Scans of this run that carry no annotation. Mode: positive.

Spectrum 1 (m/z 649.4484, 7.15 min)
(184.0725, 1000); (185.0760, 68); (463.3038, 64)
(509.3755, 29); (511.3596, 27); (587.2939, 53)
(646.4044, 31); (647.1970, 49); (647.7025, 28)
(649.4505, 898)

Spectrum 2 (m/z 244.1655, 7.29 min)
(116.9679, 150); (134.9783, 263); (152.9885, 420)
(155.0045, 143); (170.9990, 643); (186.9922, 135)
(203.1388, 152); (207.1335, 170); (212.1458, 289)
(221.1498, 1000)

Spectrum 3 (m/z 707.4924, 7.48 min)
(184.0736, 483); (185.0725, 35); (283.0174, 22)
(340.2932, 19); (398.2444, 34); (478.3295, 31)
(528.4344, 20); (645.3488, 21); (704.4534, 19)
(707.4927, 1000)

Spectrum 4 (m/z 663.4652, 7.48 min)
(184.0731, 194); (191.0209, 8); (309.2899, 12)
(475.3408, 10); (479.3327, 10); (506.3607, 16)
(521.3862, 9); (622.0205, 15); (661.3708, 9)
(663.4659, 1000)

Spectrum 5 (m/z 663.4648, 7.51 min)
(184.0732, 262); (185.0779, 18); (191.0262, 14)
(204.0270, 21); (311.2932, 25); (341.3062, 14)
(495.2453, 13); (506.3567, 24); (663.4671, 1000)

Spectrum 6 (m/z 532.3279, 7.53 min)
(102.0915, 159); (206.0687, 52); (224.0804, 49)
(311.2942, 1000); (312.2974, 252); (359.2878, 49)
(368.2887, 78); (408.3481, 58); (532.3292, 447)

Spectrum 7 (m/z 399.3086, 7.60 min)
(124.9993, 19); (163.0151, 23); (175.0143, 18)
(329.2012, 19); (331.2132, 24); (337.2022, 111)
(338.2064, 24); (349.2273, 16); (355.2109, 27)
(399.3081, 1000)

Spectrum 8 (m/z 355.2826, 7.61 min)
(95.0152, 107); (99.0643, 50); (117.0735, 127)
(131.0904, 66); (135.0869, 61); (247.0859, 44)
(303.1840, 129); (304.1893, 45); (310.1031, 44)
(355.2806, 1000)

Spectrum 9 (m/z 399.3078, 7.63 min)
(86.0966, 27); (163.0150, 27); (181.0311, 15)
(216.9783, 18); (269.9214, 14); (311.2960, 51)
(337.2049, 106); (338.2049, 16); (355.2170, 42)
(399.3082, 1000)

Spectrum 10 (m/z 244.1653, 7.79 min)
(116.9669, 227); (134.9780, 489); (152.9889, 572)
(155.0041, 209); (170.9991, 1000); (186.9942, 323)
(198.1293, 140); (212.1468, 348); (221.1493, 969)
(233.0882, 173)

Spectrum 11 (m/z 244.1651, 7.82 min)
(116.9666, 216); (134.9781, 454); (152.9882, 597)
(155.0031, 156); (170.9988, 914); (189.0107, 135)
(207.1319, 158); (212.1449, 292); (219.0730, 113)
(221.1489, 1000)

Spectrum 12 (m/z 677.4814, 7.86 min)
(184.0728, 723); (185.0749, 77); (341.3047, 38)
(350.2796, 40); (359.2789, 171); (359.7816, 75)
(368.2879, 192); (368.7873, 60); (506.3716, 44)
(677.4807, 1000)

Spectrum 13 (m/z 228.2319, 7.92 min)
(116.9671, 176); (134.9772, 437); (152.9886, 731)
(155.0050, 162); (168.9826, 125); (171.0001, 1000)
(186.9946, 188); (205.0043, 132); (212.1465, 165)
(221.1489, 159)

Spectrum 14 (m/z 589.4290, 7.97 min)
(184.0747, 22); (305.2494, 21); (367.1982, 24)
(426.3196, 55); (426.8225, 25); (478.3286, 62)
(504.3511, 29); (506.3610, 29); (519.2750, 28)
(589.4297, 1000)

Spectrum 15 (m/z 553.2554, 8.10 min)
(184.0752, 35); (357.2327, 32); (385.2775, 31)
(419.1834, 73); (478.3292, 59); (479.3409, 29)
(550.6305, 48); (551.3447, 37); (551.6332, 43)
(553.2563, 1000)

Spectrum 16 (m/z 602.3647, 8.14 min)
(184.0742, 108); (309.2758, 35); (367.1949, 174)
(506.3573, 56); (507.3608, 58); (567.2784, 50)
(568.2791, 32); (577.2606, 53); (599.3626, 36)
(602.3651, 1000)

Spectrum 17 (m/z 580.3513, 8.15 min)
(184.0734, 59); (283.2651, 39); (309.2778, 46)
(343.1892, 29); (357.2277, 30); (416.7752, 44)
(478.3301, 73); (504.3419, 44); (506.3620, 47)
(580.3522, 1000)

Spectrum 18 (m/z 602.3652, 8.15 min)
(184.0712, 57); (367.1924, 138); (478.3259, 65)
(504.3465, 44); (505.3453, 38); (506.3581, 172)
(567.2688, 57); (577.2574, 68); (599.4187, 72)
(602.3632, 1000)

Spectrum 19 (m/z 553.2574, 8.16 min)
(184.0713, 63); (264.2703, 36); (309.2812, 52)
(343.2178, 53); (419.1833, 52); (478.3264, 70)
(550.6276, 141); (551.6300, 44); (553.2565, 1000)

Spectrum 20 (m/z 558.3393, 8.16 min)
(184.0719, 36); (240.9200, 46); (288.9207, 38)
(309.2795, 60); (343.2147, 52); (357.2384, 41)
(464.3082, 45); (478.3314, 38); (556.3121, 56)
(558.3397, 1000)

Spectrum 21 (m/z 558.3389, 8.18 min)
(184.0731, 38); (309.2794, 61); (339.2179, 47)
(343.2064, 41); (461.3272, 60); (464.3122, 53)
(478.3239, 34); (519.2569, 39); (555.2640, 33)
(558.3389, 1000)

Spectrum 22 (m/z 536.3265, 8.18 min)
(221.1512, 294); (242.1445, 140); (309.2814, 111)
(359.2856, 258); (359.7836, 175); (368.2885, 778)
(368.7896, 412); (369.2890, 223); (497.2798, 296)
(536.3262, 1000)

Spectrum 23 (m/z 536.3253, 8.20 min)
(221.1497, 127); (242.1456, 219); (359.2858, 168)
(359.7840, 111); (368.2879, 480); (368.7878, 383)
(369.2852, 104); (497.2775, 282); (498.2808, 95)
(536.3255, 1000)

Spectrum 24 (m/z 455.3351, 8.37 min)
(315.1470, 62); (453.3196, 64); (455.3346, 1000)

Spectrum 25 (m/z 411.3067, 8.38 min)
(240.9206, 51); (331.2165, 69); (411.3077, 1000)

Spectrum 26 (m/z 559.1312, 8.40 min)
(225.0468, 49); (240.9164, 40); (288.9216, 29)
(299.0701, 31); (301.0569, 45); (301.2119, 307)
(519.2591, 168); (520.2525, 47); (557.3535, 49)
(559.1299, 1000)

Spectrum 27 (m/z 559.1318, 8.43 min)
(223.0648, 37); (224.0646, 33); (225.0612, 40)
(240.9174, 21); (285.0114, 22); (299.0632, 49)
(357.0721, 55); (519.2602, 40); (557.3738, 45)
(559.1320, 1000)

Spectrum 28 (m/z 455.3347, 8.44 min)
(315.1614, 54); (425.8539, 44); (453.3177, 97)
(455.3353, 1000)

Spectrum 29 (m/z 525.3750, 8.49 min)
(453.3080, 20); (522.5959, 34); (523.2908, 29)
(523.3633, 127); (523.6058, 37); (525.3773, 1000)

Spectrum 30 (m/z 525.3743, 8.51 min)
(184.0725, 37); (313.2722, 13); (331.2164, 15)
(376.2718, 14); (483.2458, 17); (522.6003, 17)
(523.3607, 110); (523.6000, 13); (525.3773, 1000)

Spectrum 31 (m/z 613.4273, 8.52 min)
(184.0734, 125); (255.2327, 79); (283.2617, 147)
(311.2962, 113); (327.2303, 53); (328.2282, 61)
(610.5850, 58); (611.3320, 62); (611.4116, 175)
(613.4295, 1000)

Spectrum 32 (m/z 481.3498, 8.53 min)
(142.9380, 25); (479.3351, 23); (481.3496, 1000)

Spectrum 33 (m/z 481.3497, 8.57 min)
(479.3316, 144); (481.3505, 1000)

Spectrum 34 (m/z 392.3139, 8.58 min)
(212.1435, 160); (221.1495, 166); (224.1385, 68)
(242.1453, 208); (359.2800, 134); (359.7817, 104)
(365.2331, 71); (368.2872, 244); (368.7865, 277)
(392.3139, 1000)

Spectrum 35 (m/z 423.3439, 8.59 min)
(240.9174, 185); (242.9177, 51); (321.1486, 34)
(331.2151, 71); (343.1972, 88); (344.1879, 40)
(360.8490, 76); (361.2034, 141); (421.2288, 73)
(423.3452, 1000)

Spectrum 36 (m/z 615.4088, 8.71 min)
(184.0705, 37); (255.2304, 33); (283.2648, 25)
(612.4090, 35); (613.4260, 41); (615.4087, 1000)

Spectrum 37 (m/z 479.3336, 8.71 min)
(184.0737, 123); (479.3341, 1000)

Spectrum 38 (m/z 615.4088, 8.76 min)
(184.0727, 27); (255.2326, 21); (283.2629, 22)
(612.3844, 114); (613.3795, 44); (613.4282, 30)
(615.4069, 1000)

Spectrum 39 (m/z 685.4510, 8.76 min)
(184.0731, 37); (311.2955, 137); (312.2990, 23)
(389.2253, 18); (398.3634, 37); (682.4094, 21)
(682.6313, 57); (683.4493, 110); (683.6413, 16)
(685.4498, 1000)

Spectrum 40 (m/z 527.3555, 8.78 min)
(452.3039, 16); (507.4139, 12); (524.3299, 23)
(525.2902, 19); (525.3395, 21); (525.3782, 26)
(527.3553, 1000)

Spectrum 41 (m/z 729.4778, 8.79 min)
(184.0729, 1000); (185.0740, 23); (339.2202, 23)
(339.2898, 93); (340.2928, 27); (357.2296, 37)
(408.7757, 21); (478.3256, 80); (504.3532, 21)
(729.4779, 435)

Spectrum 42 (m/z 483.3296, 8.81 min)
(240.9151, 15); (322.8672, 19); (412.8368, 22)
(480.5492, 400); (481.2730, 20); (481.3525, 22)
(481.5579, 226); (483.3295, 1000)

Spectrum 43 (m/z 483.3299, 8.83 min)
(437.3300, 8); (480.5499, 191); (481.2557, 12)
(481.3317, 10); (481.4659, 9); (481.5513, 83)
(483.3290, 1000)

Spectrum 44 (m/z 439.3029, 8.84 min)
(437.1884, 49); (437.2350, 42); (439.3023, 1000)

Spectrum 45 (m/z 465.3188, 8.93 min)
(242.2119, 24); (329.2431, 24); (462.3991, 13)
(463.3996, 14); (465.3191, 1000)

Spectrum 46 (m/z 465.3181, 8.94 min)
(465.3177, 1000)

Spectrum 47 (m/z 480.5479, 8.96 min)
(479.3285, 109); (480.5517, 1000)

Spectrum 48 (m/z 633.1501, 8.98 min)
(184.0747, 35); (223.0635, 43); (299.0617, 36)
(355.0696, 47); (357.0657, 71); (358.0707, 39)
(630.0897, 36); (630.4135, 60); (631.4234, 43)
(633.1512, 1000)

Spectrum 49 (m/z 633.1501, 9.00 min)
(226.9515, 37); (301.0591, 34); (355.0686, 43)
(356.0722, 56); (357.0678, 103); (361.0266, 36)
(598.3984, 36); (630.0771, 54); (630.4097, 73)
(633.1502, 1000)

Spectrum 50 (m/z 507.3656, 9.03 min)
(195.1033, 77); (505.2807, 46); (505.3381, 74)
(507.3664, 1000)

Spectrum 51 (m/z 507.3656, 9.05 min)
(195.0980, 62); (313.2697, 49); (505.3357, 51)
(507.3652, 1000)

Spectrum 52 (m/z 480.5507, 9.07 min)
(479.3420, 43); (480.4471, 30); (480.5489, 1000)

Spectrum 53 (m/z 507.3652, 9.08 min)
(251.1290, 61); (460.8095, 52); (504.3522, 57)
(505.3418, 90); (507.3637, 1000)

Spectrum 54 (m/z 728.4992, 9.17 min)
(86.0982, 25); (184.0727, 678); (337.1076, 43)
(339.2882, 103); (390.8509, 29); (430.8468, 27)
(587.5385, 27); (725.5082, 46); (726.4456, 27)
(728.4983, 1000)

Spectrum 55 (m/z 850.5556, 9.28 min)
(146.9811, 237); (184.0728, 88); (577.5155, 78)
(599.5014, 197); (723.4926, 370); (724.4940, 123)
(782.5033, 76); (782.5665, 1000); (783.5696, 444)
(784.5781, 150)

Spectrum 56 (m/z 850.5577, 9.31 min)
(146.9812, 292); (164.9921, 59); (184.0715, 65)
(577.5137, 59); (599.4998, 203); (723.4901, 257)
(724.4962, 139); (782.5673, 1000); (783.5732, 397)
(784.5720, 110)

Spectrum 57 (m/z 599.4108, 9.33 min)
(283.2593, 17); (597.3108, 20); (597.4012, 30)
(599.4122, 1000)

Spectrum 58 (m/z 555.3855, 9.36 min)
(308.9023, 20); (552.6309, 22); (553.3820, 34)
(555.3873, 1000)

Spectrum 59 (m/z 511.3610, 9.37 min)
(90.9785, 33); (400.8503, 28); (508.5465, 76)
(509.3814, 26); (509.5484, 72); (511.3599, 1000)

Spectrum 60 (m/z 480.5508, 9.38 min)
(480.5503, 1000)

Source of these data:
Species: Mus musculus
Mass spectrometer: impact
Preparation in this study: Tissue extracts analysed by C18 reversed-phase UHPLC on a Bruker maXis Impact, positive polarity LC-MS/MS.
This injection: method: C18 RP-UHPLC positive maXis Impact; material: vagina; treatment: GBS colonization
Tags: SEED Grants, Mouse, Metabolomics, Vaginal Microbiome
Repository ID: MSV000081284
